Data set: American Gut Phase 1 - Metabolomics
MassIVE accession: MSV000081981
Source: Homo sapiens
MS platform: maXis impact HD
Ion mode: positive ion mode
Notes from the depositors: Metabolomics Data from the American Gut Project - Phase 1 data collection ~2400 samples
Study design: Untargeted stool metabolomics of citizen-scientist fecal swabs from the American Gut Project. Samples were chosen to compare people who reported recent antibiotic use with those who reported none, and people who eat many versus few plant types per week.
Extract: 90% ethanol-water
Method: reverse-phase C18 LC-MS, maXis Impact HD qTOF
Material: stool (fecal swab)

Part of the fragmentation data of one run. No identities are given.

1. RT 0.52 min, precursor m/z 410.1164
strong (>30%): 351.0805
medium (5-30%): 121.0334 128.0715 232.0033 232.0384 257.0652 280.9078 306.0557 351.0456 352.0836
weak (<5%): 156.0560 164.0864 259.1317 408.1447

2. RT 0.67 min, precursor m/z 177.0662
strong (>30%): 177.0639
medium (5-30%): 118.0492 133.0826 138.1480 150.0160 160.0743 161.9680 175.1489
weak (<5%): 143.0706

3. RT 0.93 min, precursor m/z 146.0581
strong (>30%): 146.0589
medium (5-30%): 87.0425 91.0554 104.0009 122.0155 124.0113

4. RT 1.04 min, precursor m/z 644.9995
strong (>30%): 200.9299 248.1143 302.0939 327.8540 343.3539 364.9802 412.9596 491.9321 518.1497 553.7819 565.0332 565.9940 604.8707 643.2823

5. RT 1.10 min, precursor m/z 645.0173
strong (>30%): 202.0406 226.8628 275.2657 292.8975 300.8370 314.3169 338.0373 395.7152 412.0454 416.8367 585.1234 590.0007 623.0771 645.0112

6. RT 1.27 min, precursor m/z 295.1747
strong (>30%): 295.1763
medium (5-30%): 107.0482 109.0663 112.0855 121.0737 215.1186 218.1170 230.9487 250.9348 257.1249 275.1484 276.1442 277.1546 280.0229

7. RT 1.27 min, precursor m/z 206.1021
strong (>30%): 146.0584 188.0695
medium (5-30%): 118.0638 130.0675 132.0795 144.0779 159.0875 170.0551 187.8524 188.0415 189.0723
weak (<5%): 160.0847 164.9679 189.0246

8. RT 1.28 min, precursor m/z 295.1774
strong (>30%): 107.0831 148.8969 206.1227 218.1223 226.0434 259.8814 275.1483 278.1488 293.1619
medium (5-30%): 197.0651 210.8640 235.0300 236.1275 276.1410

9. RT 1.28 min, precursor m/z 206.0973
strong (>30%): 146.0596 188.0703
medium (5-30%): 118.0637 144.0805 159.0921 170.0596
weak (<5%): 119.0699 122.0600 142.0548 144.9421 147.0621 187.1237 189.0675 200.9225

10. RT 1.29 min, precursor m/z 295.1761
strong (>30%): 295.1757
medium (5-30%): 128.8254 206.1229 215.1174 223.0822 235.1439 245.0318 266.0014 271.0496 275.1438 276.1535 277.1625 278.1613 289.0470

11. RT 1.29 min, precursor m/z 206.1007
strong (>30%): 144.0800 146.0591 188.0686
medium (5-30%): 118.0637 131.0654 132.0790 170.0576 189.0704
weak (<5%): 97.8685 115.0554 145.0829 149.1339 182.9581 182.9818

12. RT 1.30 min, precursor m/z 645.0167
strong (>30%): 161.0602 206.1237 249.0589 364.1725 415.9484 430.9761 450.2427 450.4810 508.8995 537.8558 551.0720 565.0524 596.7877 645.0109

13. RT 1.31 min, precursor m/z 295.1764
strong (>30%): 295.1768
medium (5-30%): 79.0505 86.0986 113.0718 130.0960 138.0820 188.9317 208.0257 218.1162 231.0569 244.9330 275.1495 276.1478 288.9026

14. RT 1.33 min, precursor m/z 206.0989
strong (>30%): 146.0590 188.0698
medium (5-30%): 132.0821 144.0782 189.0751
weak (<5%): 115.0546 117.0567 118.0660 130.0648 143.0723 147.0590 159.0899 160.0908 170.0583

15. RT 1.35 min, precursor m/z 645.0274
strong (>30%): 159.0834 188.0698 282.0935 331.8654 336.0690 338.9708 412.8351 440.7217 463.0356 478.8245 498.0168 571.0193 615.2693 625.1348

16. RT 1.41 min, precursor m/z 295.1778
strong (>30%): 295.1746
medium (5-30%): 113.0682 197.8715 207.1232 218.1082 235.1482 277.1711 279.1512
weak (<5%): 88.0719 169.0748 178.0887 250.9418 261.0929 263.1262

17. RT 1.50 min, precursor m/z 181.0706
strong (>30%): 181.0721
medium (5-30%): 96.0529 97.9676 124.0466 129.0671 165.0607

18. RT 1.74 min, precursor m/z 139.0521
strong (>30%): 139.0507
medium (5-30%): 95.1043 116.9653 126.0436 127.0134 133.0165

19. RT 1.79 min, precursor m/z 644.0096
strong (>30%): 644.0140
medium (5-30%): 158.9326 165.0205 193.0166 249.0744 329.0691 362.9064 462.0750 501.0069 502.5336 510.2104 580.1351 641.0071 642.2742

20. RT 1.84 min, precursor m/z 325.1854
strong (>30%): 325.1869
medium (5-30%): 113.0668 135.0470 137.0565 157.0754 226.1146 248.1204 257.9908 275.0839 287.0278 305.1709 307.1711 309.0380 323.1686

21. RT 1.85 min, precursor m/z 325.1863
strong (>30%): 325.1861
medium (5-30%): 137.0577 240.0620 283.0449
weak (<5%): 157.1992 183.1064 218.7600 265.1460 277.0899 279.0283 291.1431 292.1402 298.9497 323.1586

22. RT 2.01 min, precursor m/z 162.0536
strong (>30%): 162.0550
medium (5-30%): 116.0517 129.0902 130.0760 134.0613 139.9803 144.0413 151.0121
weak (<5%): 144.0825

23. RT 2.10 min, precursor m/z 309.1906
strong (>30%): 307.1618 309.1869
medium (5-30%): 127.0379 137.0545 158.0720 211.0733 211.1401 231.0584 236.0250 249.0286 249.1213 250.1589 290.9625 307.1267

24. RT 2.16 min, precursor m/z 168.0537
strong (>30%): 168.0526
medium (5-30%): 79.0542 84.9596 95.0835 118.9966 120.9809 122.0364 126.0444 146.0461 148.0632 151.1043 159.0302
weak (<5%): 125.9879 149.0091

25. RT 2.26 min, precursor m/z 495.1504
strong (>30%): 495.1504
medium (5-30%): 154.0801 182.0972 192.0873 249.1319 251.9540 259.9750 343.1115 346.6506 355.9597 398.0561 441.1589 451.5505 493.2309

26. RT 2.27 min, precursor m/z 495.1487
strong (>30%): 495.1489
medium (5-30%): 81.0311 107.0465 129.0712 130.0868 136.0741 222.1631 265.0768 308.1271 329.0214 343.1534 344.9681 372.1225 375.2004

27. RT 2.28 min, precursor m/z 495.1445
strong (>30%): 151.0358 164.0725 197.1065 206.9332 231.0165 248.1199 300.7638 309.1216 313.2011 342.0407 343.1158 435.3042 472.1132 493.1829

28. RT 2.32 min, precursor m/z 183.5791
strong (>30%): 161.0641
medium (5-30%): 91.0253 100.9903 126.0354 131.9335 139.0524 143.0051 145.0135 148.0582 152.0490 159.9669 163.0261 163.0651 181.0347

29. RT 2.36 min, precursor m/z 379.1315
strong (>30%): 319.1336 377.1432 379.1307
medium (5-30%): 120.0782 148.9960 177.0373 195.0484 207.0602 247.0897 253.1259 284.9084 319.0803 359.1890 376.2309

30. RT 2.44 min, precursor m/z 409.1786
strong (>30%): 407.1884 409.1814
medium (5-30%): 319.1325
weak (<5%): 131.0743 144.1001 163.0809 199.0855 233.0780 250.1139 320.1382 362.2709 373.1316 407.0883

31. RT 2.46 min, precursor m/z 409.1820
strong (>30%): 407.1889 409.1838
medium (5-30%): 407.1448
weak (<5%): 97.9585 140.0752 189.0464 195.0258 244.1580 250.0515 273.1218 276.1151 295.1063 303.1029 363.1631

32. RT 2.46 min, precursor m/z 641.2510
strong (>30%): 371.2267
medium (5-30%): 89.0595 133.0847 156.0104 177.1103 271.0290 372.2300
weak (<5%): 116.0293 221.1345 272.0348 273.0233 283.1815 327.2010 371.1406

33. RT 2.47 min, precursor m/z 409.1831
strong (>30%): 407.1882 409.1842
medium (5-30%): 349.1847

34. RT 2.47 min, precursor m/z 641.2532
strong (>30%): 371.2253
medium (5-30%): 89.0594 133.0868 156.0102 177.1085 271.0309 372.2313
weak (<5%): 159.0650 200.1451 265.1610 283.1805 311.0970 372.1694 373.2336

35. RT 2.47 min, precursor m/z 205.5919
strong (>30%): 161.0653 183.0767
medium (5-30%): 107.0839 126.0411 139.0536 148.0534 150.0283 157.0239 160.0951 163.0236 171.9855 181.0348 189.0432 196.0853

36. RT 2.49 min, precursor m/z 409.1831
strong (>30%): 407.1883
medium (5-30%): 349.1842 409.1852
weak (<5%): 350.1852

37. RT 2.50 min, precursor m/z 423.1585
strong (>30%): 421.1680 423.1556
medium (5-30%): 102.0488 118.9897 120.0458 171.0272 233.0701 251.0802 267.0807 274.1411 277.1009 284.0261 363.1684 393.1758

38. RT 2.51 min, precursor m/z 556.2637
strong (>30%): 476.3083
medium (5-30%): 116.0683 117.0949 133.0841 168.0673 254.9487 309.8435 451.1661 459.2739 477.3047 516.1237 517.1349 553.2795 556.2563

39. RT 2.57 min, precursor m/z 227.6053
strong (>30%): 161.0651 163.0274 183.0763 205.0913 207.0537
medium (5-30%): 85.0641 88.9192 139.0509 145.0182 181.0384 189.0432 206.0957 208.0968 225.0619

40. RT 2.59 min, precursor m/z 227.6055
strong (>30%): 161.0641 163.0279 183.0760 205.0903 207.0556
medium (5-30%): 127.0082 139.0530 145.0186 161.0126 174.0680 181.0346 182.1018 189.0446 196.0842

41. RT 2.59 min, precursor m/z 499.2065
strong (>30%): 453.1974
medium (5-30%): 207.0518 221.0780 233.0673 251.0778 251.7984 252.0832 277.0923 322.1351 409.1742 437.2366 454.1961 479.2513 497.2734

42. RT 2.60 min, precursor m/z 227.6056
strong (>30%): 161.0653 183.0787 205.0905 207.0546
medium (5-30%): 100.9972 139.0512 145.0144 148.0541 163.0278 181.0389 181.9494 189.0406 207.0033 226.1023

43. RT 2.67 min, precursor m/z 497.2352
strong (>30%): 495.2397 497.2361
medium (5-30%): 495.2950
weak (<5%): 102.0553 211.0723 232.0417 265.0845 291.2083 320.1326 328.7105 334.0652 349.1916 350.4073 352.1661

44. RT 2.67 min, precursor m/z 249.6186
strong (>30%): 205.0902 207.0528 227.1037 233.0674
medium (5-30%): 139.0510 145.0169 161.0650 163.0242 181.0396 183.0773 189.0398 196.0846 228.1068 231.0526

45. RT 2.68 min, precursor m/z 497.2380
strong (>30%): 495.2411 497.2368
medium (5-30%): 495.2939
weak (<5%): 225.0928 437.2347

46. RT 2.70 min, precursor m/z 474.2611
strong (>30%): 89.0593 133.0854 459.2800
medium (5-30%): 177.1112 221.1374 460.2826
weak (<5%): 87.0437 265.1646 371.2256 415.2538

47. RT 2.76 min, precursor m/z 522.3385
strong (>30%): 89.0594 133.0853 503.3062 520.3327
medium (5-30%): 177.1115 221.1370 504.3089 505.3117
weak (<5%): 87.0438 134.0885 265.1628 309.1893 459.2786 522.3381

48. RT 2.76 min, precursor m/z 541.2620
strong (>30%): 539.2668 541.2609
weak (<5%): 117.0559 133.0856 140.0733 199.0062 203.1164 257.0804 280.0182 318.6832 323.1623 363.1638 515.0455 538.8231

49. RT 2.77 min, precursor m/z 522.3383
strong (>30%): 89.0596 133.0854 503.3069 520.3329
medium (5-30%): 177.1116 221.1378 504.3094 505.3124 522.3376
weak (<5%): 87.0435 134.0889 265.1630 309.1899 459.2794

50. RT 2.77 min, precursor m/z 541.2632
strong (>30%): 539.2669 541.2635
weak (<5%): 368.0336 481.2576 481.7130

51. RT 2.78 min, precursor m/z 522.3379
strong (>30%): 89.0596 133.0851 503.3061 520.3330
medium (5-30%): 177.1116 221.1376 504.3091
weak (<5%): 87.0438 134.0887 265.1643 309.1898 459.2798 505.3108 522.3377

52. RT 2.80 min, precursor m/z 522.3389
strong (>30%): 89.0597 133.0851 503.3058 520.3323
medium (5-30%): 177.1113 221.1372 504.3095 522.3373
weak (<5%): 87.0439 131.0694 134.0880 265.1649 459.2801 505.3117

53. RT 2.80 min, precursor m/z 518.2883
strong (>30%): 89.0594 133.0852 503.3065
medium (5-30%): 177.1112 504.3098
weak (<5%): 87.0432 103.0394 221.1376 265.1624 283.1706 309.1897 459.2807

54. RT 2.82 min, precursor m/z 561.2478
strong (>30%): 561.2479
medium (5-30%): 189.0803 219.1163 221.1310 243.0552 249.1066 297.1123 359.0237 439.0259 503.2215 539.3659 547.3300 552.1677 559.2065

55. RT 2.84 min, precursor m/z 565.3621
strong (>30%): 89.0595 133.0854 547.3329 565.3625
medium (5-30%): 177.1111 221.1370 548.3351 549.3377
weak (<5%): 87.0435 131.0699 134.0890 265.1639 309.1908 353.2162

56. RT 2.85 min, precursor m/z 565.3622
strong (>30%): 89.0595 133.0854 547.3325 565.3612
medium (5-30%): 177.1115 221.1375 548.3358 549.3378
weak (<5%): 87.0440 131.0688 134.0891 265.1638 309.1902 353.2169

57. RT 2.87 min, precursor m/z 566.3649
strong (>30%): 547.3322 564.3589
medium (5-30%): 89.0592 133.0852 177.1113 548.3360 566.3638
weak (<5%): 87.0434 221.1378 265.1646 549.3391

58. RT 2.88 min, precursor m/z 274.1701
strong (>30%): 80.0553 89.0621 124.0821 131.0732 133.0885 177.1110 201.9350 216.0846 237.1069 271.1007
medium (5-30%): 117.0695 162.0932 178.1130 229.9852

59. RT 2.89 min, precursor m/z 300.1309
strong (>30%): 300.1344
medium (5-30%): 100.0724 161.0615 168.0586 169.0497 177.0489 183.0831 191.0648 196.0851 205.0930 207.0362 225.1036 225.1233 283.1181

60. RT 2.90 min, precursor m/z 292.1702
strong (>30%): 89.0637 107.0463 115.0911 131.1241 133.0825 146.0240 163.0279 171.0690 175.1025 204.0823 219.0753 225.0598 271.1310 292.1682

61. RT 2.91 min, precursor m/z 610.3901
strong (>30%): 591.3583 608.3850
medium (5-30%): 89.0594 133.0852 177.1110 592.3610 610.3906
weak (<5%): 87.0436 221.1379 265.1641 593.3647

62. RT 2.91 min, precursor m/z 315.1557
strong (>30%): 315.1557
medium (5-30%): 207.0558 233.0696 251.0786 293.1423
weak (<5%): 89.0571 144.0777 188.1032 189.0410 196.0830 218.0988 249.1167 271.1242 277.0927

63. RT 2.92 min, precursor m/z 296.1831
strong (>30%): 89.0599 133.0855 177.1111
medium (5-30%): 80.0555 87.0415 90.0621 102.0664 111.0750 120.9769 124.0811 146.0946 155.0967 199.1264 221.1334

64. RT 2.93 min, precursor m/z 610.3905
strong (>30%): 591.3590 608.3852
medium (5-30%): 89.0594 133.0854 177.1112 592.3616 610.3910
weak (<5%): 87.0436 221.1375 593.3665

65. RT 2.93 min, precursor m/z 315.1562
strong (>30%): 315.1558
medium (5-30%): 89.0587 133.0841 166.0896 177.1123 183.0796 189.0442 207.0527 233.0706 251.0796 293.1437
weak (<5%): 196.0859 227.1055 277.0946

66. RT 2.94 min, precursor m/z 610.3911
strong (>30%): 591.3585 608.3854
medium (5-30%): 89.0594 133.0850 177.1113 592.3614 610.3913
weak (<5%): 87.0435 221.1364 593.3641

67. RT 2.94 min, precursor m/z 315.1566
strong (>30%): 315.1569
medium (5-30%): 89.0585 133.0852 189.0442 196.0858 207.0522 233.0709 251.0784 277.0918 293.1439
weak (<5%): 163.0285 240.1102 271.1320 296.1823

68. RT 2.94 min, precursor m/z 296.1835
strong (>30%): 89.0591 133.0838 177.1140
medium (5-30%): 80.0538 87.0429 90.0627 102.0688 107.0713 124.0806 131.0702 134.0924 146.0899 155.0973
weak (<5%): 191.0629

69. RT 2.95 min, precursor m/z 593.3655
strong (>30%): 89.0592 133.0851 177.1112 591.3591
medium (5-30%): 175.0964 221.1364 265.1656 309.1904 353.2173 593.3662
weak (<5%): 87.0448 178.1151 397.2439 547.3331

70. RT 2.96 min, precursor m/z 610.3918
strong (>30%): 591.3589 608.3859
medium (5-30%): 89.0596 133.0851 177.1109 592.3616 610.3907
weak (<5%): 87.0432 131.0690 221.1375 593.3646

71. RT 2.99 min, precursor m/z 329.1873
strong (>30%): 89.0590 133.0841
medium (5-30%): 131.0635 144.0748 166.0900 177.1133 178.1106 188.1007 210.1143 217.0971 221.1378 283.1770 323.1526 327.1445

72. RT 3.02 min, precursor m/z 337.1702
strong (>30%): 89.0596 337.1693
medium (5-30%): 133.0856 144.0776 155.0974 177.1125 207.0523 233.0661 251.0795 277.0970 315.1531 318.1942
weak (<5%): 166.0886 232.1281

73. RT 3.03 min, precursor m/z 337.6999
strong (>30%): 89.0597 133.0853 144.0789 166.0914 177.1129 188.1024 232.1299 329.1824
medium (5-30%): 189.0446 207.0488 210.1190 251.0777 315.1527 336.1734

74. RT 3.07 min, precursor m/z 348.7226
strong (>30%): 89.0593 133.0854 177.1111
medium (5-30%): 80.0531 102.0659 124.0800 144.0770 146.0943 155.0987 166.0893 199.1258 221.1386 265.1651 340.2118

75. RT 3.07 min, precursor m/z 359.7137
strong (>30%): 89.0595 133.0845 144.0768 166.0902 177.1117 188.1024 351.2014
medium (5-30%): 102.0679 210.1167 221.1368 232.1305 254.1422 337.1673 340.2072

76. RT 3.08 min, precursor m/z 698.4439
strong (>30%): 696.4374
medium (5-30%): 89.0592 133.0855 177.1116 679.4123 680.4130 698.4459
weak (<5%): 87.0442 221.1382 681.4162

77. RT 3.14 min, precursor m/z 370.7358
strong (>30%): 89.0593 133.0848 177.1128
medium (5-30%): 80.0543 102.0675 124.0805 134.0886 146.0933 155.0989 166.0896 199.1268 221.1381 309.1918 362.2295

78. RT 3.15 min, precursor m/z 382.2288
strong (>30%): 89.0593 133.0847 144.0765 166.0880 373.2133
medium (5-30%): 103.0367 134.0851 156.1011 177.1104 188.1045 210.1150 232.1268 254.1513 277.0963

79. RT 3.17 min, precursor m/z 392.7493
strong (>30%): 89.0594 133.0853 177.1118
medium (5-30%): 80.0542 90.0631 102.0670 124.0796 134.0896 155.1001 166.0862 199.1225 221.1392 265.1631 384.2353

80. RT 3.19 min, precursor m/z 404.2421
strong (>30%): 89.0595 133.0855 144.0774 177.1131 188.1033 210.1157 395.2255
medium (5-30%): 134.0880 166.0904 254.1437 261.1354 384.7383 395.7312 396.2301

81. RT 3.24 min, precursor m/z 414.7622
strong (>30%): 89.0599 133.0868 177.1118
medium (5-30%): 80.0541 102.0667 103.0377 124.0825 131.0692 155.0993 199.1244 221.1365 243.1489 265.1651 406.2517

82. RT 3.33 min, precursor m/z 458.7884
strong (>30%): 89.0591 133.0856 177.1123
medium (5-30%): 87.0418 155.0978 166.0881 188.1022 199.1238 221.1399 243.1560 265.1627 450.2747 450.7814 458.7889

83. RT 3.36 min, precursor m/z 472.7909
strong (>30%): 89.0585 102.0676 133.0849 155.0995 177.1130
medium (5-30%): 80.0534 87.0425 103.0406 124.0835 175.0941 188.1003 199.1248 221.1375 253.1366

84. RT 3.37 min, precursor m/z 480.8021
strong (>30%): 89.0589 133.0850 177.1131 221.1378
medium (5-30%): 80.0530 87.0420 124.0814 135.0898 146.0937 155.1004 166.0930 199.1255 265.1611 472.2892

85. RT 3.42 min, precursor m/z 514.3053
strong (>30%): 89.0589 133.0844 177.1126 502.8168 503.3086 505.2905 505.7966
medium (5-30%): 87.0408 166.0897 199.1244 221.1369 254.1405 494.3083 506.2971

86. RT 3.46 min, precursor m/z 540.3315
strong (>30%): 89.0592 133.0855 177.1099 538.2993 538.8008
medium (5-30%): 80.0525 87.0423 155.0998 199.1249 221.1387 531.7863 531.8225 532.3171 534.2813

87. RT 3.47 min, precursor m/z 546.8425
strong (>30%): 89.0597 133.0858 177.1109 243.1539
medium (5-30%): 87.0415 90.0626 134.0889 166.0898 175.0966 221.1358 265.1647 283.1732 538.8336 545.2886

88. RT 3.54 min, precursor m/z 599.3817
strong (>30%): 89.0593 133.0850 177.1133 590.8672 591.3710 599.3794
medium (5-30%): 134.0876 221.1396 232.1278 243.1503 591.8672 593.3395 593.8456 594.3621

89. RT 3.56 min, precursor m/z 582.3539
strong (>30%): 89.0591 124.0819 133.0840 177.1130 199.1242 221.1396 265.1634
medium (5-30%): 80.0537 87.0413 155.0924 543.2033 571.3349 579.8455 582.3530

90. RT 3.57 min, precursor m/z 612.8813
strong (>30%): 89.0598 133.0853 155.0991 177.1115 221.1424 265.1629
medium (5-30%): 134.0872 178.1113 199.1266 219.1198 243.1536 397.2445 611.3270 612.8818

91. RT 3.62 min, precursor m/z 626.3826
strong (>30%): 623.0338 624.0364
medium (5-30%): 89.0591 102.0669 133.0846 177.1134 245.9350 247.9318 248.9190 331.9542 393.9709 414.9818 541.0058 622.0324
